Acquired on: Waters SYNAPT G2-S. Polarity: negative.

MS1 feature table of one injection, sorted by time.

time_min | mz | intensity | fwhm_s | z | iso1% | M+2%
8.91 | 861.405 | 4.3e3 | 4 | - | - | -
8.91 | 753.364 | 3.7e3 | 5 | - | - | -
8.91 | 408.191 | 3.4e3 | 5 | - | - | -
8.91 | 442.226 | 3.2e3 | 8 | - | - | -
8.92 | 749.289 | 1.9e4 | 5 | 1 | 39 | -
8.92 | 565.267 | 1.6e4 | 6 | 1 | 30 | -
8.92 | 330.140 | 1.5e4 | 5 | - | - | -
8.92 | 387.005 | 1.3e4 | 13 | 1 | 21 | 18
8.92 | 497.002 | 4.7e3 | 15 | - | - | -
8.92 | 352.123 | 4.5e3 | 7 | - | - | -
8.92 | 215.129 | 4.0e3 | 4 | - | - | -
8.92 | 162.023 | 3.9e3 | 4 | - | - | -
8.92 | 237.117 | 3.3e3 | 14 | - | - | -
8.92 | 440.213 | 3.0e3 | 10 | - | - | -
8.94 | 287.203 | 2.9e4 | 6 | 1 | 23 | -
8.94 | 473.184 | 2.3e4 | 5 | 1 | 27 | -
8.94 | 246.117 | 2.0e4 | 5 | - | - | -
8.94 | 533.240 | 1.6e4 | 5 | 1 | 30 | -
8.94 | 727.210 | 1.1e4 | 5 | - | - | -
8.94 | 829.385 | 1.0e4 | 4 | - | - | -
8.94 | 595.153 | 9.9e3 | 4 | - | - | -
8.94 | 315.161 | 8.1e3 | 6 | - | - | -
8.94 | 297.150 | 8.1e3 | 11 | - | - | -
8.94 | 399.205 | 5.8e3 | 5 | - | - | -
8.94 | 283.120 | 4.7e3 | 15 | - | - | -
8.94 | 591.225 | 4.0e3 | 9 | - | - | -
8.94 | 530.225 | 3.8e3 | 6 | - | - | -
8.94 | 653.286 | 3.7e3 | 4 | - | - | -
8.96 | 481.027 | 2.8e4 | 15 | 1 | 20 | 13
8.96 | 249.150 | 1.3e4 | 5 | - | - | -
8.96 | 543.188 | 9.9e3 | 5 | - | - | -
8.96 | 536.290 | 8.3e3 | 4 | - | - | -
8.96 | 329.140 | 6.2e3 | 13 | - | - | -
8.96 | 561.235 | 6.1e3 | 16 | - | - | -
8.96 | 533.158 | 5.8e3 | 4 | - | - | -
8.96 | 248.130 | 5.3e3 | 16 | - | - | -
8.96 | 551.206 | 5.2e3 | 13 | - | - | -
8.96 | 253.181 | 5.1e3 | 8 | - | - | -
8.96 | 263.096 | 4.9e3 | 41 | - | - | -
8.96 | 613.199 | 4.6e3 | 16 | - | - | -
8.96 | 541.268 | 4.0e3 | 7 | - | - | -
8.96 | 631.210 | 3.7e3 | 4 | - | - | -
8.98 | 453.215 | 9.6e3 | 5 | - | - | -
8.98 | 483.081 | 8.5e3 | 4 | - | - | -
8.98 | 285.151 | 6.9e3 | 5 | - | - | -
8.98 | 309.081 | 5.5e3 | 23 | - | - | -
8.98 | 397.098 | 4.3e3 | 18 | - | - | -
8.98 | 359.168 | 3.5e3 | 8 | - | - | -
8.99 | 301.182 | 1.8e4 | 9 | 1 | 19 | -
8.99 | 226.145 | 1.7e4 | 5 | - | - | -
8.99 | 201.113 | 1.4e4 | 4 | - | - | -
8.99 | 525.273 | 8.8e3 | 4 | - | - | -
8.99 | 393.053 | 7.1e3 | 22 | - | - | -
8.99 | 563.251 | 6.4e3 | 6 | 1 | 52 | -
8.99 | 261.114 | 5.6e3 | 8 | - | - | -
8.99 | 419.173 | 4.6e3 | 4 | - | - | -
8.99 | 729.224 | 4.1e3 | 5 | - | - | -
8.99 | 659.077 | 3.8e3 | 25 | - | - | -
8.99 | 591.064 | 3.7e3 | 30 | - | - | -
8.99 | 281.213 | 3.4e3 | 10 | - | - | -
8.99 | 395.150 | 3.1e3 | 4 | - | - | -
9.01 | 529.211 | 1.7e4 | 7 | 1 | 31 | -
9.01 | 268.157 | 1.0e4 | 13 | - | - | -
9.01 | 271.156 | 5.9e3 | 5 | - | - | -
9.01 | 515.245 | 5.3e3 | 6 | - | - | -
9.01 | 511.199 | 5.0e3 | 4 | - | - | -
9.01 | 631.096 | 4.2e3 | 4 | - | - | -
9.01 | 243.103 | 4.0e3 | 6 | - | - | -
9.01 | 731.277 | 3.9e3 | 4 | - | - | -
9.01 | 317.035 | 3.5e3 | 16 | - | - | -
9.01 | 373.132 | 3.5e3 | 23 | - | - | -
9.01 | 627.176 | 3.3e3 | 10 | - | - | -
9.01 | 577.245 | 3.3e3 | 6 | - | - | -
9.01 | 362.148 | 3.2e3 | 4 | - | - | -
9.01 | 297.008 | 3.1e3 | 12 | - | - | -
9.03 | 520.295 | 1.4e4 | 4 | 1 | 28 | -
9.03 | 547.256 | 1.3e4 | 4 | 1 | 24 | -
9.03 | 761.251 | 6.1e3 | 7 | 1 | 41 | -
9.03 | 747.271 | 4.7e3 | 15 | - | - | -
9.03 | 763.267 | 4.0e3 | 13 | - | - | -
9.03 | 653.267 | 3.7e3 | 6 | - | - | -
9.04 | 417.191 | 1.1e4 | 5 | - | - | -
9.04 | 601.213 | 7.2e3 | 6 | - | - | -
9.04 | 603.230 | 6.8e3 | 6 | - | - | -
9.04 | 367.154 | 5.8e3 | 4 | - | - | -
9.04 | 301.130 | 5.5e3 | 4 | - | - | -
9.04 | 407.164 | 5.0e3 | 5 | - | - | -
9.04 | 469.155 | 4.9e3 | 5 | - | - | -
9.04 | 602.230 | 4.7e3 | 23 | - | - | -
9.04 | 259.098 | 3.8e3 | 16 | - | - | -
9.04 | 871.418 | 3.4e3 | 5 | - | - | -
9.06 | 193.036 | 3.0e4 | 4 | - | - | -
9.06 | 275.166 | 2.9e4 | 4 | 1 | 15 | -
9.06 | 761.307 | 2.6e4 | 4 | - | - | -
9.06 | 623.183 | 1.9e4 | 7 | 1 | 30 | -
9.06 | 489.111 | 1.7e4 | 5 | - | - | -
9.06 | 621.167 | 1.6e4 | 5 | 1 | 32 | -
9.06 | 279.161 | 1.6e4 | 4 | - | - | -
9.06 | 367.215 | 1.1e4 | 5 | - | - | -
9.06 | 427.117 | 1.1e4 | 5 | 1 | 19 | -
9.06 | 293.213 | 9.9e3 | 5 | - | - | -
9.06 | 741.353 | 8.4e3 | 4 | - | - | -
9.06 | 461.221 | 6.7e3 | 7 | - | - | -
9.06 | 885.398 | 5.4e3 | 5 | - | - | -
9.06 | 499.017 | 4.8e3 | 15 | - | - | -
9.06 | 149.133 | 4.0e3 | 5 | - | - | -
9.06 | 391.140 | 3.6e3 | 7 | - | - | -
9.08 | 236.076 | 1.8e4 | 4 | - | - | -
9.08 | 437.146 | 1.8e4 | 7 | 1 | 22 | -
9.08 | 238.109 | 1.6e4 | 4 | - | - | -
9.08 | 279.197 | 1.1e4 | 4 | - | - | -
9.08 | 541.215 | 1.0e4 | 4 | - | - | -
9.08 | 333.150 | 7.9e3 | 9 | - | - | -
9.08 | 215.129 | 7.8e3 | 4 | - | - | -
9.08 | 304.064 | 6.3e3 | 4 | - | - | -
9.08 | 599.197 | 3.8e3 | 8 | - | - | -
9.10 | 343.177 | 2.5e4 | 5 | - | - | -
9.10 | 351.219 | 2.4e4 | 4 | 1 | 19 | -
9.10 | 328.157 | 1.4e4 | 4 | - | - | -
9.10 | 410.202 | 1.0e4 | 7 | - | - | -
9.10 | 273.151 | 9.6e3 | 5 | - | - | -
9.10 | 317.213 | 5.0e3 | 9 | - | - | -
9.10 | 447.166 | 4.9e3 | 8 | - | - | -
9.10 | 414.032 | 4.5e3 | 25 | - | - | -
9.10 | 415.176 | 4.2e3 | 9 | - | - | -
9.10 | 467.230 | 3.6e3 | 13 | - | - | -
9.10 | 467.140 | 3.2e3 | 9 | - | - | -
9.10 | 391.178 | 3.1e3 | 9 | - | - | -
9.10 | 311.025 | 3.0e3 | 13 | - | - | -
9.11 | 465.215 | 1.9e4 | 6 | - | - | -
9.11 | 493.211 | 8.7e3 | 8 | 1 | 24 | -
9.11 | 193.124 | 7.7e3 | 6 | - | - | -
9.11 | 254.086 | 6.6e3 | 6 | - | - | -
9.11 | 460.240 | 5.6e3 | 8 | - | - | -
9.11 | 397.165 | 5.4e3 | 9 | 1 | 37 | -
9.11 | 360.187 | 4.0e3 | 10 | - | - | -
9.14 | 288.092 | 2.9e4 | 9 | 1 | 16 | -
9.14 | 191.075 | 1.2e4 | 16 | - | - | -
9.14 | 443.230 | 5.7e3 | 5 | - | - | -
9.14 | 357.151 | 5.7e3 | 9 | - | - | -
9.14 | 361.186 | 5.0e3 | 6 | - | - | -
9.14 | 215.075 | 4.9e3 | 36 | - | - | -
9.14 | 605.209 | 4.2e3 | 10 | - | - | -
9.14 | 401.195 | 3.0e3 | 10 | - | - | -
9.16 | 481.247 | 2.6e4 | 6 | 1 | 29 | -
9.16 | 379.178 | 1.2e4 | 6 | - | - | -
9.16 | 359.151 | 8.7e3 | 5 | - | - | -
9.16 | 453.215 | 6.1e3 | 6 | - | - | -
9.16 | 245.119 | 3.6e3 | 4 | - | - | -
9.18 | 377.162 | 1.1e4 | 4 | - | - | -
9.18 | 441.215 | 9.1e3 | 7 | 1 | 28 | -
9.18 | 295.228 | 6.6e3 | 7 | - | - | -
9.18 | 250.145 | 5.4e3 | 12 | - | - | -
9.18 | 491.066 | 3.2e3 | 19 | - | - | -
9.19 | 315.161 | 2.1e4 | 5 | 1 | 21 | -
9.19 | 561.109 | 1.3e4 | 17 | 1 | 29 | -
9.19 | 377.179 | 9.7e3 | 11 | 1 | 26 | -
9.19 | 497.058 | 5.0e3 | 11 | 1 | 26 | -
9.19 | 583.201 | 4.0e3 | 8 | - | - | -
9.19 | 341.106 | 3.8e3 | 27 | - | - | -
9.19 | 247.134 | 3.7e3 | 5 | - | - | -
9.19 | 373.203 | 3.2e3 | 19 | - | - | -
9.19 | 299.095 | 3.2e3 | 14 | - | - | -
9.19 | 455.231 | 3.2e3 | 8 | - | - | -
9.19 | 289.075 | 3.1e3 | 25 | - | - | -
9.21 | 259.029 | 1.5e4 | 12 | 1 | 12 | -
9.21 | 326.050 | 1.2e4 | 5 | - | - | -
9.21 | 643.187 | 1.0e4 | 5 | - | - | -
9.21 | 457.150 | 7.9e3 | 4 | - | - | -
9.21 | 481.282 | 4.3e3 | 10 | - | - | -
9.21 | 385.074 | 3.4e3 | 8 | - | - | -
9.21 | 288.128 | 3.3e3 | 10 | - | - | -
9.21 | 829.113 | 3.1e3 | 10 | - | - | -
9.23 | 477.179 | 2.0e4 | 4 | 1 | 26 | -
9.23 | 405.155 | 5.9e3 | 6 | - | - | -
9.23 | 407.173 | 4.9e3 | 10 | - | - | -
9.23 | 563.069 | 3.9e3 | 9 | - | - | -
9.23 | 227.108 | 3.6e3 | 6 | - | - | -
9.23 | 248.990 | 3.5e3 | 16 | - | - | -
9.23 | 393.158 | 3.1e3 | 10 | - | - | -
9.24 | 350.984 | 1.0e4 | 45 | - | - | -
9.24 | 403.142 | 7.6e3 | 8 | 1 | 24 | -
9.24 | 513.053 | 6.8e3 | 6 | - | - | -
9.24 | 270.172 | 6.0e3 | 4 | - | - | -
9.24 | 731.205 | 5.0e3 | 4 | - | - | -
9.24 | 657.166 | 4.6e3 | 6 | - | - | -
9.24 | 626.992 | 3.7e3 | 5 | - | - | -
9.26 | 605.011 | 6.8e3 | 36 | - | - | -
9.26 | 330.172 | 5.9e3 | 4 | - | - | -
9.26 | 289.145 | 4.1e3 | 5 | - | - | -
9.26 | 587.234 | 3.4e3 | 5 | - | - | -
9.28 | 661.092 | 2.2e4 | 36 | 1 | 27 | 15
9.28 | 915.118 | 3.6e3 | 31 | 1 | 47 | 27
9.30 | 807.131 | 1.2e4 | 37 | 1 | 42 | -
9.31 | 195.811 | 2.1e4 | 18 | - | - | -
9.31 | 755.055 | 6.4e3 | 25 | 1 | 33 | 31
9.31 | 516.995 | 5.1e3 | 22 | 1 | 35 | 68
9.31 | 356.073 | 4.3e3 | 20 | - | - | -
9.33 | 197.808 | 2.7e4 | 17 | - | - | -
9.33 | 122.037 | 2.0e4 | 25 | 1 | 9 | -
9.33 | 233.096 | 1.4e4 | 11 | - | - | -
9.33 | 199.805 | 1.2e4 | 17 | - | - | -
9.33 | 162.839 | 7.0e3 | 17 | - | - | -
9.33 | 996.110 | 6.2e3 | 20 | 1 | 42 | -
9.33 | 231.691 | 5.3e3 | 9 | - | - | -
9.33 | 436.031 | 5.2e3 | 19 | 1 | 47 | -
9.33 | 433.188 | 4.9e3 | 4 | - | - | -
9.33 | 987.092 | 4.2e3 | 19 | 1 | 41 | 38
9.33 | 1125.169 | 3.8e3 | 13 | 1 | 62 | 38
9.33 | 586.997 | 3.5e3 | 22 | - | - | -
9.35 | 488.059 | 2.5e4 | 32 | 1 | 27 | -
9.35 | 733.066 | 8.7e3 | 19 | 1 | 31 | 23
9.35 | 742.085 | 7.9e3 | 24 | 1 | 34 | -
9.35 | 275.942 | 7.0e3 | 16 | 1 | 16 | 69
9.35 | 231.514 | 4.1e3 | 6 | - | - | -
9.35 | 293.049 | 4.0e3 | 21 | 1 | 21 | -
9.35 | 717.089 | 4.0e3 | 18 | 1 | 40 | 41
9.35 | 231.801 | 3.7e3 | 7 | - | - | -
9.36 | 617.117 | 2.9e4 | 15 | 1 | 29 | 15
9.36 | 1009.084 | 1.0e4 | 23 | 1 | 46 | -
9.36 | 283.135 | 9.5e3 | 20 | 1 | 19 | -
9.36 | 871.143 | 6.0e3 | 14 | 1 | 45 | 27
9.36 | 231.099 | 5.2e3 | 6 | - | - | -
9.36 | 515.988 | 4.8e3 | 20 | - | - | -
9.36 | 232.339 | 3.6e3 | 5 | - | - | -
9.38 | 491.231 | 2.9e4 | 5 | - | - | -
9.38 | 493.246 | 1.7e4 | 5 | 1 | 28 | -
9.38 | 235.034 | 1.2e4 | 15 | - | - | -
9.40 | 231.054 | 1.7e4 | 12 | - | - | -
9.40 | 160.842 | 7.1e3 | 17 | - | - | -
9.40 | 603.229 | 5.4e3 | 5 | 1 | 32 | -
9.40 | 745.256 | 4.0e3 | 5 | 1 | 42 | -
9.42 | 247.029 | 5.4e3 | 23 | - | - | -
9.45 | 249.150 | 7.8e3 | 5 | - | - | -
9.45 | 231.446 | 3.8e3 | 13 | - | - | -
9.48 | 493.282 | 7.1e3 | 5 | - | - | -
9.48 | 345.172 | 4.7e3 | 6 | - | - | -
9.48 | 337.203 | 4.5e3 | 5 | - | - | -
9.48 | 300.128 | 4.1e3 | 28 | - | - | -
9.50 | 331.192 | 2.4e4 | 5 | 1 | 22 | -
9.50 | 233.099 | 1.2e4 | 7 | - | - | -
9.50 | 539.234 | 5.3e3 | 6 | - | - | -
9.50 | 859.036 | 3.9e3 | 33 | - | - | -
9.50 | 269.050 | 3.4e3 | 35 | - | - | -
9.50 | 351.055 | 3.3e3 | 16 | - | - | -
9.51 | 625.233 | 1.3e4 | 4 | 1 | 28 | -
9.51 | 227.129 | 5.8e3 | 5 | - | - | -
9.53 | 573.147 | 8.0e3 | 31 | 1 | 26 | 15
9.53 | 231.487 | 6.5e3 | 14 | 2 | 34 | -
9.53 | 393.193 | 3.4e3 | 6 | - | - | -
9.55 | 1047.177 | 4.6e3 | 31 | - | - | -
9.55 | 479.267 | 3.1e3 | 4 | - | - | -
9.56 | 411.204 | 2.3e4 | 4 | 1 | 23 | -
9.56 | 761.066 | 1.5e4 | 33 | 1 | 34 | 15
9.56 | 665.229 | 7.2e3 | 4 | 1 | 30 | -
9.56 | 265.145 | 3.1e3 | 5 | - | - | -
9.56 | 505.211 | 3.0e3 | 5 | - | - | -
9.58 | 333.208 | 1.2e4 | 6 | 1 | 20 | -
9.58 | 777.038 | 3.2e3 | 19 | 1 | 29 | -
9.60 | 505.246 | 1.0e4 | 4 | 1 | 32 | -
9.60 | 523.012 | 4.8e3 | 36 | - | - | -
9.60 | 809.132 | 4.3e3 | 38 | - | - | -
9.60 | 1015.092 | 3.7e3 | 17 | - | - | -
9.60 | 232.485 | 3.0e3 | 8 | - | - | -
9.60 | 497.278 | 3.0e3 | 6 | - | - | -
9.62 | 285.186 | 1.3e4 | 5 | 1 | 21 | -
9.62 | 407.173 | 8.7e3 | 5 | 1 | 22 | -
9.62 | 329.177 | 7.5e3 | 4 | - | - | -
9.62 | 583.201 | 4.7e3 | 4 | - | - | -
9.62 | 661.199 | 4.0e3 | 4 | - | - | -
9.62 | 215.038 | 3.6e3 | 49 | - | - | -
9.62 | 937.100 | 3.4e3 | 38 | 1 | 41 | -
9.63 | 783.048 | 4.4e3 | 25 | 1 | 32 | 40
9.63 | 763.063 | 3.4e3 | 32 | - | - | -
9.65 | 233.155 | 8.3e3 | 6 | - | - | -
9.65 | 303.161 | 5.4e3 | 4 | - | - | -
9.65 | 795.153 | 4.8e3 | 30 | - | - | -
9.65 | 723.109 | 3.6e3 | 39 | 1 | 40 | -
9.67 | 409.188 | 2.6e4 | 6 | 1 | 23 | -
9.67 | 793.151 | 2.2e4 | 36 | - | - | -
9.67 | 663.213 | 7.2e3 | 6 | 1 | 40 | -
9.67 | 507.226 | 4.0e3 | 80 | 1 | 32 | -
9.67 | 477.176 | 3.6e3 | 6 | - | - | -
9.68 | 297.117 | 1.3e4 | 26 | - | - | -
9.68 | 254.997 | 7.1e3 | 27 | - | - | -
9.68 | 347.209 | 5.2e3 | 4 | - | - | -
9.68 | 355.123 | 4.3e3 | 21 | - | - | -
9.68 | 406.171 | 3.4e3 | 15 | - | - | -
9.68 | 509.021 | 3.2e3 | 15 | - | - | -
9.70 | 315.197 | 1.9e4 | 4 | 1 | 21 | -
9.70 | 532.050 | 5.3e3 | 25 | - | - | -
9.70 | 249.150 | 3.4e3 | 7 | - | - | -
9.72 | 794.155 | 8.3e3 | 39 | - | - | -
9.72 | 533.045 | 4.3e3 | 22 | - | - | -
9.72 | 359.166 | 3.8e3 | 15 | - | - | -
9.72 | 1071.175 | 3.6e3 | 21 | - | - | -
9.72 | 313.181 | 3.1e3 | 5 | - | - | -
9.74 | 529.023 | 1.0e4 | 24 | - | - | -
9.74 | 321.004 | 8.9e3 | 26 | - | - | -
9.74 | 231.104 | 7.9e3 | 3 | - | - | -
9.74 | 725.140 | 4.0e3 | 22 | - | - | -
9.74 | 370.953 | 3.8e3 | 31 | 1 | 29 | -
9.74 | 372.966 | 3.2e3 | 30 | - | - | -
9.74 | 313.145 | 3.2e3 | 5 | - | - | -
9.75 | 499.074 | 1.4e4 | 21 | 1 | 23 | -
9.75 | 251.096 | 1.0e4 | 27 | - | - | -
9.75 | 493.247 | 7.4e3 | 16 | - | - | -
9.75 | 285.150 | 6.0e3 | 5 | - | - | -
9.75 | 815.134 | 5.5e3 | 25 | 1 | 42 | -
9.77 | 531.046 | 2.3e4 | 23 | - | - | -
9.77 | 491.231 | 1.8e4 | 6 | 1 | 31 | -
9.77 | 253.016 | 9.8e3 | 28 | 1 | 12 | -
9.77 | 839.137 | 4.2e3 | 17 | 1 | 36 | 31
9.79 | 369.103 | 1.3e4 | 16 | 1 | 20 | -
9.79 | 242.028 | 6.9e3 | 5 | 1 | 21 | -
9.79 | 683.075 | 5.3e3 | 31 | 1 | 31 | -
9.79 | 817.151 | 5.1e3 | 25 | - | - | -
9.79 | 531.136 | 3.7e3 | 28 | - | - | -
9.82 | 529.122 | 1.2e4 | 22 | 1 | 24 | 12
9.82 | 287.203 | 1.0e4 | 9 | 1 | 22 | -
9.82 | 288.992 | 3.7e3 | 25 | - | - | -
9.83 | 585.110 | 9.1e3 | 19 | 1 | 28 | 18
9.83 | 388.992 | 4.5e3 | 21 | - | - | -
9.83 | 278.115 | 3.6e3 | 44 | - | - | -
9.85 | 315.161 | 6.2e3 | 7 | - | - | -
9.87 | 299.166 | 2.7e4 | 4 | 1 | 20 | -
9.87 | 551.103 | 4.9e3 | 20 | 1 | 27 | -
9.87 | 367.155 | 4.4e3 | 4 | - | - | -
9.87 | 290.144 | 4.1e3 | 19 | - | - | -
9.87 | 316.012 | 3.2e3 | 21 | - | - | -
9.87 | 553.192 | 3.1e3 | 4 | - | - | -
9.88 | 149.060 | 8.5e3 | 26 | - | - | -
9.88 | 425.221 | 4.7e3 | 5 | - | - | -
9.88 | 297.151 | 3.9e3 | 4 | - | - | -
9.88 | 249.151 | 3.8e3 | 6 | - | - | -
9.90 | 277.112 | 2.4e4 | 44 | - | - | -
9.90 | 207.070 | 1.5e4 | 25 | 1 | 11 | -
9.90 | 493.098 | 4.1e3 | 21 | 1 | 29 | -
9.90 | 219.098 | 3.6e3 | 9 | - | - | -
9.92 | 607.092 | 4.3e3 | 20 | - | - | -
9.94 | 223.171 | 8.4e3 | 6 | 1 | 15 | -
9.94 | 624.326 | 4.9e3 | 12 | - | - | -
9.97 | 297.079 | 1.0e4 | 29 | 1 | 17 | -
9.97 | 301.182 | 8.1e3 | 4 | - | - | -
9.99 | 639.251 | 4.5e3 | 4 | - | - | -
9.99 | 333.209 | 4.4e3 | 6 | - | - | -
10.00 | 453.213 | 1.6e4 | 5 | 1 | 24 | -
10.00 | 562.032 | 1.0e4 | 17 | 1 | 27 | 21
10.00 | 625.308 | 9.0e3 | 4 | 1 | 38 | -
10.00 | 607.192 | 7.2e3 | 23 | 1 | 30 | 21
10.00 | 443.184 | 6.4e3 | 4 | - | - | -
10.00 | 717.320 | 4.5e3 | 4 | - | - | -
10.00 | 470.087 | 4.1e3 | 94 | - | - | -
10.00 | 629.173 | 3.6e3 | 21 | 1 | 30 | -
10.00 | 537.161 | 3.3e3 | 23 | 1 | 31 | -
10.02 | 317.108 | 1.1e4 | 29 | 1 | 17 | -
10.02 | 304.069 | 8.7e3 | 16 | 1 | 25 | 15
10.02 | 315.198 | 5.0e3 | 5 | - | - | -
10.02 | 337.043 | 4.7e3 | 12 | - | - | -
10.02 | 739.162 | 3.6e3 | 29 | - | - | -
10.02 | 309.125 | 3.4e3 | 23 | - | - | -
10.04 | 219.087 | 2.6e4 | 50 | 1 | 12 | -
10.04 | 178.966 | 1.4e4 | 27 | 1 | 8 | -
10.04 | 515.179 | 5.3e3 | 25 | 1 | 32 | -
10.04 | 365.068 | 3.3e3 | 33 | - | - | -
10.06 | 317.214 | 8.5e3 | 5 | - | - | -
10.06 | 367.062 | 5.4e3 | 32 | - | - | -
10.07 | 641.197 | 2.0e4 | 22 | 1 | 28 | 17
10.07 | 585.132 | 8.4e3 | 88 | - | - | -
10.07 | 685.161 | 4.4e3 | 21 | - | - | -
10.09 | 485.078 | 7.6e3 | 51 | 1 | 27 | -
10.09 | 663.179 | 6.6e3 | 22 | - | - | -
10.09 | 471.205 | 4.7e3 | 6 | - | - | -
10.09 | 227.129 | 3.5e3 | 29 | - | - | -
10.09 | 639.155 | 3.4e3 | 26 | - | - | -
10.11 | 549.185 | 2.6e4 | 25 | 1 | 25 | -
10.11 | 331.085 | 1.1e4 | 29 | 1 | 20 | -
10.11 | 639.005 | 8.6e3 | 16 | 1 | 32 | 28
10.11 | 871.221 | 5.6e3 | 29 | 1 | 40 | -
10.11 | 389.044 | 4.8e3 | 29 | 1 | 23 | -
10.11 | 231.106 | 4.6e3 | 11 | - | - | -
10.11 | 288.986 | 3.2e3 | 16 | - | - | -
10.12 | 469.083 | 1.8e4 | 105 | - | - | -
10.12 | 640.101 | 1.1e4 | 15 | 1 | 34 | 20
10.12 | 893.204 | 3.5e3 | 31 | - | - | -
10.12 | 662.085 | 3.4e3 | 15 | 1 | 35 | -
10.15 | 548.089 | 1.8e4 | 19 | 1 | 28 | 18
10.15 | 571.167 | 1.3e4 | 26 | 1 | 25 | -
10.15 | 249.150 | 9.8e3 | 5 | - | - | -
10.15 | 200.948 | 7.9e3 | 31 | - | - | -
10.17 | 299.006 | 2.3e4 | 20 | 1 | 15 | 12
10.17 | 399.073 | 1.5e4 | 31 | - | - | -
10.17 | 459.169 | 1.2e4 | 83 | - | - | -
10.17 | 337.076 | 4.3e3 | 18 | 1 | 19 | -
10.17 | 230.045 | 4.0e3 | 17 | - | - | -
10.17 | 551.184 | 3.7e3 | 21 | - | - | -
10.19 | 467.061 | 5.1e3 | 33 | 1 | 24 | -
10.19 | 431.049 | 3.4e3 | 62 | - | - | -
10.19 | 323.010 | 3.2e3 | 19 | - | - | -
10.19 | 375.995 | 3.2e3 | 20 | - | - | -
